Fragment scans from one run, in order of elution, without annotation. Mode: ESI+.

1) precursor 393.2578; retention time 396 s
mz & Relative intensity \\
87.9792 & 5 \\
206.9785 & 5 \\
261.2161 & 5 \\
285.1053 & 14 \\
329.1685 & 4 \\
334.0603 & 7 \\
336.0561 & 5 \\
393.2624 & 100 \\

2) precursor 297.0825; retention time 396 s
mz & Relative intensity \\
181.9776 & 25 \\
190.9994 & 17 \\
209.0189 & 28 \\
210.0089 & 17 \\
217.1446 & 25 \\
221.0084 & 30 \\
223.0445 & 26 \\
225.0416 & 100 \\
227.0120 & 61 \\
227.0414 & 21 \\
249.0031 & 38 \\
253.0859 & 38 \\
253.9788 & 32 \\
257.2437 & 17 \\
265.0244 & 25 \\
267.0005 & 92 \\
281.0493 & 82 \\
281.0783 & 33 \\
282.0465 & 36 \\
283.0256 & 74 \\
284.0280 & 100 \\
289.0326 & 18 \\

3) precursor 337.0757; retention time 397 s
mz & Relative intensity \\
99.0802 & 6 \\
107.0827 & 5 \\
177.0525 & 3 \\
223.8736 & 4 \\
226.0518 & 5 \\
227.0192 & 4 \\
228.0338 & 4 \\
253.8507 & 7 \\
273.1776 & 10 \\
282.0620 & 8 \\
291.1999 & 7 \\
307.1919 & 7 \\
317.0496 & 6 \\
326.9684 & 5 \\
337.0766 & 100 \\

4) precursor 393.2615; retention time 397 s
mz & Relative intensity \\
201.0592 & 11 \\
224.9592 & 10 \\
285.0987 & 25 \\
337.0681 & 5 \\
371.0181 & 5 \\
375.0157 & 5 \\
377.3272 & 9 \\
382.6961 & 7 \\
393.2635 & 100 \\

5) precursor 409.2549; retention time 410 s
mz & Relative intensity \\
132.9821 & 7 \\
200.0395 & 10 \\
247.0887 & 8 \\
248.2387 & 7 \\
280.1763 & 13 \\
283.1267 & 9 \\
293.1669 & 7 \\
296.2274 & 9 \\
315.1251 & 9 \\
321.1671 & 100 \\
322.1685 & 10 \\
327.9066 & 7 \\
333.1579 & 11 \\
334.1865 & 13 \\
351.1847 & 5 \\
362.0012 & 9 \\
364.2586 & 7 \\
370.0262 & 11 \\
372.1416 & 6 \\
389.1045 & 5 \\
391.2263 & 8 \\
391.2533 & 14 \\
392.2593 & 12 \\
407.2449 & 19 \\
409.2585 & 34 \\

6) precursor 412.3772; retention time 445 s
mz & Relative intensity \\
196.0240 & 3 \\
233.0240 & 2 \\
255.2254 & 9 \\
256.1927 & 3 \\
257.2345 & 2 \\
272.2616 & 4 \\
273.0831 & 2 \\
276.9856 & 2 \\
299.2634 & 3 \\
304.0630 & 3 \\
309.0436 & 1 \\
312.2919 & 20 \\
313.3021 & 3 \\
318.1801 & 2 \\
352.2483 & 3 \\
360.9426 & 2 \\
383.1388 & 3 \\
392.0462 & 3 \\
402.7055 & 4 \\
412.3800 & 100 \\

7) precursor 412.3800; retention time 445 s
mz & Relative intensity \\
142.9778 & 4 \\
164.9229 & 7 \\
174.9874 & 7 \\
177.0579 & 7 \\
184.1687 & 7 \\
206.9333 & 5 \\
253.0841 & 9 \\
255.0872 & 7 \\
255.2316 & 7 \\
256.2388 & 5 \\
272.2571 & 6 \\
303.1419 & 6 \\
312.2372 & 6 \\
312.2856 & 20 \\
313.2910 & 11 \\
326.9704 & 6 \\
328.9142 & 6 \\
366.3733 & 8 \\
376.4078 & 8 \\
392.2652 & 8 \\
412.3761 & 100 \\

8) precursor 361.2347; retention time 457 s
mz & Relative intensity \\
201.1725 & 13 \\
210.9230 & 9 \\
220.0544 & 8 \\
232.0334 & 10 \\
250.1514 & 5 \\
256.8681 & 7 \\
279.1543 & 8 \\
284.9918 & 3 \\
302.8566 & 5 \\
317.9420 & 7 \\
358.8112 & 5 \\
361.2340 & 100 \\

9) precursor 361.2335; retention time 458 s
mz & Relative intensity \\
193.1352 & 5 \\
200.1353 & 7 \\
207.1072 & 6 \\
220.9046 & 7 \\
272.9975 & 5 \\
277.0824 & 5 \\
298.9098 & 5 \\
301.1993 & 7 \\
303.9178 & 7 \\
337.0171 & 9 \\
357.8406 & 5 \\
361.2335 & 100 \\

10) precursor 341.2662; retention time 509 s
mz & Relative intensity \\
81.0711 & 4 \\
83.0236 & 3 \\
136.0500 & 2 \\
145.0526 & 4 \\
232.8419 & 2 \\
260.1017 & 3 \\
260.9922 & 3 \\
276.9799 & 2 \\
280.8906 & 3 \\
284.9069 & 4 \\
289.9607 & 2 \\
302.9424 & 2 \\
310.0508 & 2 \\
311.1048 & 4 \\
311.7141 & 3 \\
318.1391 & 4 \\
331.6935 & 2 \\
334.9937 & 4 \\
335.8923 & 2 \\
335.9855 & 3 \\
339.2143 & 3 \\
341.2654 & 100 \\

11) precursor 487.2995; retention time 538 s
mz & Relative intensity \\
261.8835 & 5 \\
263.0402 & 36 \\
264.0559 & 7 \\
268.9439 & 6 \\
319.1071 & 51 \\
337.1460 & 5 \\
338.9984 & 6 \\
339.2828 & 7 \\
359.2865 & 5 \\
373.1965 & 8 \\
375.1706 & 100 \\
376.1752 & 20 \\
425.2275 & 4 \\
431.1433 & 4 \\
431.2319 & 75 \\
432.2448 & 21 \\
433.2255 & 5 \\
487.3053 & 65 \\

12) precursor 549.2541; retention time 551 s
mz & Relative intensity \\
220.9829 & 3 \\
224.1365 & 2 \\
391.1943 & 3 \\
391.2600 & 2 \\
393.1960 & 2 \\
400.2264 & 2 \\
402.7276 & 2 \\
404.1971 & 2 \\
418.1759 & 2 \\
421.2397 & 3 \\
433.2040 & 10 \\
443.1818 & 2 \\
445.1618 & 2 \\
461.2028 & 3 \\
461.2487 & 2 \\
462.1968 & 3 \\
463.2133 & 2 \\
476.2623 & 2 \\
493.2540 & 3 \\
505.2328 & 2 \\
518.6978 & 3 \\
521.2526 & 9 \\
522.2592 & 5 \\
528.0005 & 2 \\
528.4961 & 3 \\
531.5024 & 2 \\
537.9954 & 4 \\
549.2504 & 100 \\

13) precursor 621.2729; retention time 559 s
mz & Relative intensity \\
261.0503 & 3 \\
404.1698 & 5 \\
419.2230 & 3 \\
431.2232 & 4 \\
433.1981 & 3 \\
446.1742 & 3 \\
446.2181 & 9 \\
447.2165 & 3 \\
447.2343 & 3 \\
448.2227 & 3 \\
461.1935 & 6 \\
474.2126 & 10 \\
475.2216 & 3 \\
476.2165 & 3 \\
493.2491 & 3 \\
503.2526 & 4 \\
505.2137 & 3 \\
519.2571 & 3 \\
520.2434 & 3 \\
521.2573 & 8 \\
522.2628 & 3 \\
547.2410 & 9 \\
548.2372 & 4 \\
548.8718 & 3 \\
549.2480 & 5 \\
550.2569 & 4 \\
593.2645 & 7 \\
621.2744 & 100 \\

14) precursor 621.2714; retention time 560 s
mz & Relative intensity \\
191.9562 & 2 \\
313.9272 & 2 \\
327.1765 & 2 \\
389.1783 & 3 \\
420.1873 & 2 \\
420.2406 & 2 \\
432.1994 & 3 \\
433.2111 & 3 \\
445.1952 & 4 \\
445.2476 & 2 \\
447.2169 & 3 \\
448.2244 & 3 \\
461.1958 & 5 \\
474.2166 & 4 \\
475.2083 & 3 \\
491.2042 & 2 \\
499.1367 & 2 \\
519.2357 & 2 \\
521.2446 & 3 \\
522.2513 & 2 \\
533.0688 & 3 \\
533.2158 & 2 \\
548.2374 & 3 \\
549.2629 & 4 \\
563.0188 & 2 \\
593.2305 & 2 \\
594.2845 & 3 \\
621.2722 & 100 \\

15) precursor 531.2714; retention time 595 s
mz & Relative intensity \\
77.0402 & 7 \\
111.0465 & 7 \\
119.0843 & 100 \\
120.0936 & 12 \\
133.0575 & 9 \\
159.1020 & 7 \\
162.9974 & 8 \\
233.1660 & 5 \\
247.1293 & 7 \\
262.8551 & 8 \\
263.1271 & 6 \\
279.1170 & 9 \\
280.9565 & 7 \\
283.9306 & 5 \\
307.1447 & 9 \\
311.0375 & 8 \\
380.8845 & 6 \\
397.1959 & 7 \\
428.8744 & 6 \\
430.0147 & 7 \\
529.4460 & 5 \\
531.2783 & 29 \\

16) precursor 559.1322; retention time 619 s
mz & Relative intensity \\
202.0147 & 1 \\
224.0601 & 1 \\
225.0375 & 1 \\
225.0573 & 1 \\
226.0457 & 1 \\
267.0083 & 1 \\
267.1590 & 1 \\
267.9998 & 1 \\
268.9984 & 1 \\
302.0553 & 2 \\
316.0799 & 1 \\
325.1608 & 1 \\
355.0798 & 2 \\
357.0703 & 1 \\
371.0918 & 1 \\
372.0996 & 1 \\
373.0923 & 3 \\
374.0937 & 3 \\
413.1240 & 1 \\
447.1086 & 2 \\
483.1797 & 1 \\
501.8654 & 1 \\
514.1547 & 1 \\
556.6069 & 1 \\
559.1307 & 100 \\

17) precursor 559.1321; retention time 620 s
mz & Relative intensity \\
115.0746 & 1 \\
162.9783 & 1 \\
210.9751 & 1 \\
223.0552 & 1 \\
224.0773 & 1 \\
225.0236 & 1 \\
226.0455 & 1 \\
227.0394 & 2 \\
228.0210 & 1 \\
281.0283 & 1 \\
285.0356 & 1 \\
286.0357 & 1 \\
288.0240 & 1 \\
297.0982 & 1 \\
299.0916 & 1 \\
300.0734 & 2 \\
326.0545 & 1 \\
373.0959 & 5 \\
419.0127 & 1 \\
427.7538 & 1 \\
447.0416 & 1 \\
497.0688 & 1 \\
499.1483 & 1 \\
503.8135 & 1 \\
535.3203 & 1 \\
557.0625 & 1 \\
557.2554 & 1 \\
559.1337 & 100 \\

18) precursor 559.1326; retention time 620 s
mz & Relative intensity \\
131.0137 & 1 \\
136.0364 & 1 \\
185.1354 & 1 \\
208.0282 & 1 \\
223.0647 & 1 \\
225.0642 & 1 \\
227.0491 & 1 \\
251.9784 & 1 \\
287.0007 & 1 \\
299.0700 & 1 \\
357.0715 & 2 \\
359.0620 & 1 \\
371.1206 & 1 \\
372.1171 & 2 \\
373.1036 & 1 \\
375.1150 & 1 \\
412.9218 & 1 \\
417.3081 & 1 \\
418.9868 & 1 \\
441.1053 & 1 \\
474.8836 & 1 \\
507.8527 & 1 \\
513.1726 & 1 \\
522.9537 & 1 \\
536.5142 & 1 \\
540.9984 & 1 \\
557.0087 & 1 \\
559.1317 & 100 \\

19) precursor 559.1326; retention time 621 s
mz & Relative intensity \\
198.9557 & 2 \\
215.9955 & 2 \\
225.0364 & 3 \\
285.1088 & 2 \\
298.0757 & 2 \\
299.0759 & 3 \\
301.0610 & 2 \\
327.1144 & 1 \\
357.0695 & 3 \\
359.0782 & 3 \\
369.1770 & 2 \\
371.0913 & 2 \\
373.1059 & 2 \\
374.0891 & 3 \\
374.1505 & 2 \\
420.1841 & 2 \\
427.3590 & 3 \\
427.8082 & 1 \\
443.0262 & 1 \\
446.9671 & 2 \\
491.1309 & 3 \\
491.9838 & 2 \\
515.9099 & 2 \\
517.2147 & 2 \\
533.9099 & 2 \\
556.1050 & 2 \\
557.3608 & 4 \\
559.1296 & 100 \\

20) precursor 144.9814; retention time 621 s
mz & Relative intensity \\
121.9674 & 100 \\
123.9664 & 19 \\
131.9549 & 7 \\
144.9831 & 53 \\

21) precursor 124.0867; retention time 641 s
mz & Relative intensity \\
84.9628 & 12 \\
124.0865 & 100 \\

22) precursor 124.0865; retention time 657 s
mz & Relative intensity \\
123.0906 & 9 \\
123.9630 & 12 \\
124.0353 & 38 \\
124.0872 & 100 \\

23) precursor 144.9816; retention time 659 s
mz & Relative intensity \\
103.9480 & 6 \\
116.9748 & 7 \\
121.9672 & 100 \\
123.9617 & 19 \\
123.9734 & 18 \\
133.9590 & 21 \\
144.9828 & 92 \\

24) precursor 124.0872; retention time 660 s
mz & Relative intensity \\
123.0900 & 6 \\
123.9639 & 5 \\
124.0385 & 44 \\
124.0636 & 5 \\
124.0865 & 100 \\

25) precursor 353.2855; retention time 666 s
mz & Relative intensity \\
95.0160 & 2 \\
177.0102 & 3 \\
182.8676 & 2 \\
185.8847 & 2 \\
228.0612 & 3 \\
234.0627 & 3 \\
253.2897 & 2 \\
265.1364 & 4 \\
306.1256 & 3 \\
310.3449 & 3 \\
311.1736 & 3 \\
313.2904 & 4 \\
314.3183 & 2 \\
314.7547 & 3 \\
325.2308 & 3 \\
331.3011 & 15 \\
350.3089 & 2 \\
351.0885 & 3 \\
351.1830 & 7 \\
351.2486 & 7 \\
353.2824 & 100 \\

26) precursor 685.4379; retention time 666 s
mz & Relative intensity \\
147.1144 & 2 \\
171.9908 & 2 \\
219.0631 & 2 \\
278.1072 & 1 \\
341.2402 & 7 \\
353.2247 & 2 \\
353.2800 & 22 \\
353.7044 & 1 \\
354.2859 & 7 \\
355.2803 & 1 \\
355.3039 & 2 \\
359.2456 & 3 \\
384.1375 & 2 \\
391.2958 & 2 \\
399.0984 & 1 \\
497.2691 & 2 \\
531.2742 & 1 \\
597.3842 & 1 \\
598.4515 & 1 \\
603.0322 & 1 \\
609.4058 & 2 \\
611.7043 & 2 \\
643.5977 & 1 \\
678.0721 & 3 \\
678.7943 & 2 \\
682.6536 & 1 \\
683.0919 & 1 \\
685.4379 & 100 \\

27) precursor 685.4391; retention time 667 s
mz & Relative intensity \\
215.1319 & 1 \\
317.2096 & 1 \\
337.2438 & 1 \\
340.0458 & 1 \\
353.2832 & 12 \\
353.8713 & 1 \\
354.2504 & 1 \\
354.2921 & 7 \\
355.2605 & 1 \\
355.3068 & 1 \\
404.9396 & 1 \\
464.2292 & 1 \\
475.8102 & 1 \\
477.8227 & 1 \\
515.0326 & 1 \\
569.3843 & 1 \\
598.3998 & 1 \\
607.1353 & 1 \\
625.4108 & 1 \\
641.5117 & 1 \\
664.4343 & 1 \\
676.0392 & 1 \\
676.5375 & 1 \\
682.3177 & 1 \\
685.4376 & 100 \\

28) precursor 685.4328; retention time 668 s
mz & Relative intensity \\
115.9626 & 4 \\
155.0181 & 4 \\
168.0330 & 3 \\
173.9871 & 3 \\
214.9655 & 3 \\
283.0591 & 2 \\
303.1972 & 3 \\
324.8035 & 3 \\
327.0723 & 3 \\
353.2897 & 11 \\
354.2906 & 5 \\
359.2426 & 2 \\
368.9624 & 2 \\
386.9365 & 2 \\
440.2129 & 3 \\
534.2140 & 3 \\
543.4413 & 2 \\
560.1829 & 3 \\
659.9130 & 2 \\
664.4650 & 2 \\
675.3948 & 2 \\
678.3481 & 2 \\
685.4377 & 100 \\

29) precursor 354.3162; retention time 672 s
mz & Relative intensity \\
93.0376 & 7 \\
95.0150 & 7 \\
95.0843 & 6 \\
127.0934 & 6 \\
133.9675 & 4 \\
161.1174 & 9 \\
163.1171 & 8 \\
181.1938 & 7 \\
190.0977 & 5 \\
215.9926 & 6 \\
305.9313 & 12 \\
313.2852 & 24 \\
314.2917 & 11 \\
331.3024 & 66 \\
332.1693 & 4 \\
332.3110 & 11 \\
333.3082 & 12 \\
334.3080 & 9 \\
337.1784 & 9 \\
343.6614 & 7 \\
349.2710 & 4 \\
354.3177 & 100 \\

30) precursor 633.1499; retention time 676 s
mz & Relative intensity \\
115.0740 & 1 \\
223.0575 & 1 \\
225.0634 & 1 \\
226.0433 & 1 \\
267.0008 & 1 \\
269.9802 & 1 \\
283.0437 & 2 \\
286.0048 & 1 \\
286.0289 & 1 \\
290.0155 & 1 \\
300.0657 & 1 \\
355.0552 & 1 \\
356.0730 & 1 \\
357.0669 & 2 \\
371.1035 & 2 \\
372.0974 & 2 \\
373.1013 & 4 \\
374.0972 & 1 \\
375.0897 & 1 \\
375.1252 & 1 \\
398.0060 & 1 \\
446.0894 & 1 \\
447.1239 & 1 \\
510.7993 & 1 \\
514.2619 & 1 \\
597.1762 & 1 \\
618.4095 & 1 \\
633.1523 & 100 \\

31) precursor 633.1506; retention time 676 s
mz & Relative intensity \\
95.0743 & 1 \\
175.1386 & 1 \\
223.0597 & 3 \\
223.0913 & 1 \\
224.0575 & 1 \\
225.0473 & 3 \\
226.0500 & 1 \\
284.9802 & 1 \\
286.0121 & 1 \\
300.0590 & 1 \\
301.0533 & 1 \\
320.0764 & 2 \\
329.0143 & 1 \\
342.7693 & 1 \\
356.0645 & 3 \\
357.0582 & 3 \\
362.0283 & 2 \\
371.1049 & 4 \\
372.1016 & 1 \\
373.0959 & 4 \\
374.0842 & 1 \\
375.1063 & 2 \\
376.0404 & 1 \\
446.1563 & 1 \\
447.1139 & 1 \\
502.3675 & 1 \\
630.4161 & 2 \\
633.1528 & 100 \\

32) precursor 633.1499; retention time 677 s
mz & Relative intensity \\
210.0079 & 1 \\
223.0811 & 2 \\
224.9957 & 1 \\
225.0636 & 1 \\
239.0293 & 1 \\
286.0060 & 1 \\
299.0761 & 1 \\
300.0672 & 3 \\
304.8815 & 1 \\
328.1757 & 2 \\
349.3920 & 1 \\
355.0728 & 2 \\
356.0821 & 2 \\
361.0690 & 1 \\
371.1017 & 3 \\
372.1003 & 2 \\
373.0343 & 1 \\
373.1065 & 2 \\
374.0996 & 2 \\
416.7079 & 1 \\
433.0999 & 1 \\
447.1153 & 4 \\
463.0141 & 1 \\
487.3165 & 1 \\
558.1897 & 1 \\
600.7186 & 1 \\
630.9114 & 2 \\
633.1524 & 100 \\

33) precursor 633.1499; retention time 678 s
mz & Relative intensity \\
225.0398 & 3 \\
225.0678 & 3 \\
227.0424 & 2 \\
253.9530 & 3 \\
286.0053 & 3 \\
287.0018 & 2 \\
292.8858 & 2 \\
298.0716 & 2 \\
303.0569 & 2 \\
357.0691 & 2 \\
373.1014 & 6 \\
411.8302 & 3 \\
483.7854 & 2 \\
539.8242 & 3 \\
550.0633 & 2 \\
571.2695 & 2 \\
583.3851 & 2 \\
591.9319 & 3 \\
591.9729 & 2 \\
593.7763 & 3 \\
597.3721 & 2 \\
608.1990 & 2 \\
609.7556 & 3 \\
611.3975 & 2 \\
626.1932 & 2 \\
630.4398 & 2 \\
631.4088 & 2 \\
633.1495 & 100 \\

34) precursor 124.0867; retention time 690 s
mz & Relative intensity \\
123.0512 & 3 \\
123.0916 & 10 \\
123.9647 & 19 \\
124.0330 & 30 \\
124.0874 & 100 \\

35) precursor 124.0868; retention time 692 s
mz & Relative intensity \\
123.0917 & 4 \\
123.9676 & 26 \\
124.0387 & 20 \\
124.0871 & 100 \\

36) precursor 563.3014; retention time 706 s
mz & Relative intensity \\
184.0954 & 1 \\
389.1738 & 1 \\
393.2039 & 1 \\
405.2088 & 3 \\
406.1822 & 1 \\
419.2237 & 4 \\
420.2281 & 3 \\
432.1993 & 2 \\
433.2221 & 2 \\
434.1953 & 1 \\
434.2469 & 4 \\
435.2553 & 6 \\
436.2561 & 3 \\
437.2543 & 1 \\
447.2168 & 11 \\
448.2372 & 1 \\
448.2599 & 1 \\
461.2382 & 3 \\
462.2849 & 1 \\
507.2816 & 2 \\
508.2665 & 1 \\
521.2792 & 1 \\
535.2788 & 3 \\
535.3035 & 4 \\
536.2945 & 1 \\
560.3927 & 1 \\
561.6973 & 1 \\
563.3030 & 100 \\

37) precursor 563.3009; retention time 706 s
mz & Relative intensity \\
158.9758 & 1 \\
222.1169 & 1 \\
401.1964 & 1 \\
403.1924 & 1 \\
404.1937 & 1 \\
405.2093 & 4 \\
406.2152 & 3 \\
417.2046 & 1 \\
418.1912 & 1 \\
419.2208 & 4 \\
420.2292 & 2 \\
433.2050 & 4 \\
433.2410 & 2 \\
434.2477 & 3 \\
435.2525 & 10 \\
447.2200 & 6 \\
447.2623 & 2 \\
448.2213 & 5 \\
461.2310 & 3 \\
506.2279 & 1 \\
507.2652 & 1 \\
518.2642 & 1 \\
520.2871 & 1 \\
534.2637 & 2 \\
535.3058 & 7 \\
536.2589 & 1 \\
547.2892 & 1 \\
563.3018 & 100 \\

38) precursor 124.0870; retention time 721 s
mz & Relative intensity \\
122.0152 & 3 \\
124.0866 & 100 \\

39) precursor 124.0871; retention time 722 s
mz & Relative intensity \\
122.9650 & 5 \\
123.0892 & 14 \\
123.9641 & 13 \\
124.0379 & 6 \\
124.0858 & 100 \\

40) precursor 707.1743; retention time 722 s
mz & Relative intensity \\
87.9780 & 2 \\
151.0120 & 2 \\
151.0433 & 2 \\
194.0267 & 2 \\
224.0708 & 3 \\
225.0259 & 2 \\
225.0606 & 3 \\
226.0461 & 2 \\
227.0116 & 2 \\
227.0314 & 2 \\
299.0632 & 6 \\
301.0585 & 3 \\
302.0727 & 2 \\
326.9826 & 2 \\
350.7562 & 3 \\
355.0705 & 3 \\
359.0252 & 2 \\
360.0269 & 2 \\
404.7446 & 3 \\
429.0838 & 3 \\
447.1531 & 3 \\
466.7918 & 2 \\
504.1545 & 2 \\
549.1926 & 2 \\
654.8036 & 3 \\
689.7020 & 2 \\
703.4904 & 2 \\
707.1692 & 100 \\

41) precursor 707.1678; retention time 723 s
mz & Relative intensity \\
169.0323 & 2 \\
169.0698 & 2 \\
200.9741 & 2 \\
211.0079 & 2 \\
223.0529 & 3 \\
225.0355 & 2 \\
226.0361 & 2 \\
243.0721 & 1 \\
267.9982 & 2 \\
270.9642 & 2 \\
286.0130 & 2 \\
286.9787 & 2 \\
293.1027 & 1 \\
297.0879 & 1 \\
299.0598 & 3 \\
344.9660 & 2 \\
346.7740 & 1 \\
362.0230 & 2 \\
365.1021 & 2 \\
371.1026 & 3 \\
373.0960 & 6 \\
430.1060 & 2 \\
437.1248 & 1 \\
502.7966 & 1 \\
517.3361 & 1 \\
678.9998 & 2 \\
699.4701 & 2 \\
707.1707 & 100 \\

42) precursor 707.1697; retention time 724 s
mz & Relative intensity \\
211.1274 & 2 \\
223.0615 & 2 \\
225.0544 & 4 \\
226.0465 & 2 \\
228.0515 & 2 \\
249.9803 & 3 \\
265.0963 & 2 \\
267.0233 & 2 \\
281.0327 & 2 \\
285.0142 & 2 \\
287.0031 & 2 \\
297.0773 & 2 \\
299.0726 & 4 \\
356.0707 & 4 \\
357.0727 & 3 \\
360.0153 & 2 \\
361.0190 & 3 \\
371.1061 & 2 \\
372.0929 & 2 \\
373.1109 & 7 \\
432.0854 & 2 \\
495.7657 & 2 \\
519.1354 & 3 \\
577.5269 & 3 \\
656.3962 & 2 \\
692.7198 & 3 \\
705.2336 & 2 \\
707.1740 & 100 \\

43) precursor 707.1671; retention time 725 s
mz & Relative intensity \\
168.0375 & 4 \\
222.9348 & 3 \\
223.0639 & 6 \\
225.0347 & 3 \\
227.0560 & 3 \\
300.0569 & 3 \\
302.1447 & 3 \\
357.1073 & 3 \\
359.0302 & 3 \\
361.1800 & 3 \\
365.1959 & 3 \\
371.1112 & 3 \\
373.0960 & 5 \\
383.1324 & 3 \\
413.1858 & 4 \\
447.1115 & 4 \\
455.2534 & 3 \\
469.2494 & 4 \\
511.8077 & 3 \\
525.9464 & 3 \\
542.7958 & 4 \\
555.0479 & 3 \\
579.9849 & 3 \\
639.5185 & 3 \\
662.9690 & 4 \\
672.5908 & 6 \\
675.5212 & 4 \\
707.1692 & 100 \\

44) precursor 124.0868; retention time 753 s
mz & Relative intensity \\
83.0592 & 2 \\
124.0862 & 100 \\

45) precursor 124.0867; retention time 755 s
mz & Relative intensity \\
96.0847 & 2 \\
124.0863 & 100 \\

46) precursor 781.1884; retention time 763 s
mz & Relative intensity \\
194.0183 & 2 \\
223.0620 & 2 \\
224.0642 & 4 \\
225.0449 & 3 \\
226.0325 & 2 \\
297.0761 & 2 \\
299.0810 & 2 \\
300.0593 & 2 \\
301.0548 & 3 \\
355.0900 & 2 \\
356.0724 & 3 \\
357.0641 & 2 \\
359.0321 & 3 \\
360.0285 & 2 \\
361.0249 & 3 \\
371.1024 & 5 \\
372.0986 & 5 \\
373.0990 & 9 \\
417.0281 & 2 \\
424.7353 & 2 \\
429.0863 & 2 \\
430.0866 & 2 \\
445.0997 & 2 \\
447.1121 & 2 \\
769.7593 & 2 \\
778.5297 & 2 \\
779.4785 & 2 \\
781.1865 & 100 \\

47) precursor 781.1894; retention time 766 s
mz & Relative intensity \\
173.9841 & 9 \\
184.8915 & 9 \\
207.0831 & 7 \\
223.0564 & 14 \\
225.0415 & 4 \\
235.9820 & 16 \\
284.8192 & 9 \\
289.1913 & 9 \\
293.9011 & 9 \\
299.0609 & 6 \\
301.0533 & 7 \\
317.9377 & 7 \\
356.0801 & 12 \\
360.0199 & 6 \\
373.1069 & 9 \\
398.8242 & 12 \\
469.7629 & 7 \\
637.8304 & 6 \\
644.4929 & 5 \\
645.5099 & 9 \\
653.4557 & 7 \\
672.6674 & 5 \\
687.5013 & 11 \\
693.9811 & 9 \\
761.4671 & 7 \\
777.5004 & 8 \\
777.7466 & 9 \\
781.1883 & 100 \\

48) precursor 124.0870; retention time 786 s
mz & Relative intensity \\
84.0463 & 2 \\
124.0868 & 100 \\

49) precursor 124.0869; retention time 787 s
mz & Relative intensity \\
122.9649 & 2 \\
123.0913 & 7 \\
123.9628 & 18 \\
123.9916 & 3 \\
124.0379 & 2 \\
124.0529 & 2 \\
124.0873 & 100 \\
124.1480 & 2 \\

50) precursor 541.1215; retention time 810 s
mz & Relative intensity \\
147.0655 & 3 \\
149.0472 & 3 \\
167.0514 & 4 \\
206.8734 & 2 \\
237.1529 & 2 \\
249.1752 & 3 \\
254.9731 & 2 \\
267.9839 & 2 \\
284.0265 & 2 \\
299.0657 & 6 \\
300.0617 & 4 \\
301.0580 & 13 \\
345.9549 & 2 \\
346.9694 & 5 \\
361.0080 & 3 \\
417.0619 & 3 \\
496.5513 & 2 \\
504.6643 & 3 \\
505.1123 & 9 \\
506.0967 & 3 \\
521.0878 & 4 \\
521.1357 & 6 \\
522.1404 & 7 \\
523.1377 & 3 \\
538.1707 & 5 \\
539.1073 & 4 \\
539.1686 & 4 \\
541.1207 & 100 \\

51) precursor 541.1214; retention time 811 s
mz & Relative intensity \\
167.0540 & 3 \\
169.0657 & 2 \\
210.0817 & 2 \\
216.0009 & 2 \\
227.0418 & 2 \\
267.1426 & 2 \\
299.0628 & 9 \\
300.0588 & 3 \\
300.3192 & 2 \\
300.8966 & 2 \\
301.0585 & 5 \\
359.0107 & 2 \\
361.0225 & 2 \\
371.1049 & 2 \\
371.1639 & 2 \\
373.0299 & 2 \\
373.0873 & 2 \\
373.1870 & 2 \\
403.1435 & 2 \\
412.8597 & 2 \\
505.0986 & 5 \\
506.1072 & 2 \\
521.1585 & 2 \\
522.1328 & 4 \\
538.1699 & 13 \\
539.1581 & 4 \\
539.4236 & 2 \\
541.1206 & 100 \\

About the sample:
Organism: Citrus sinensis
Instrument: maXis 4G
Sample: extract: ethanol (100%); material: leaf
Data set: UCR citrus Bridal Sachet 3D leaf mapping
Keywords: citrus, orange, HLB, greening, leaf
Repository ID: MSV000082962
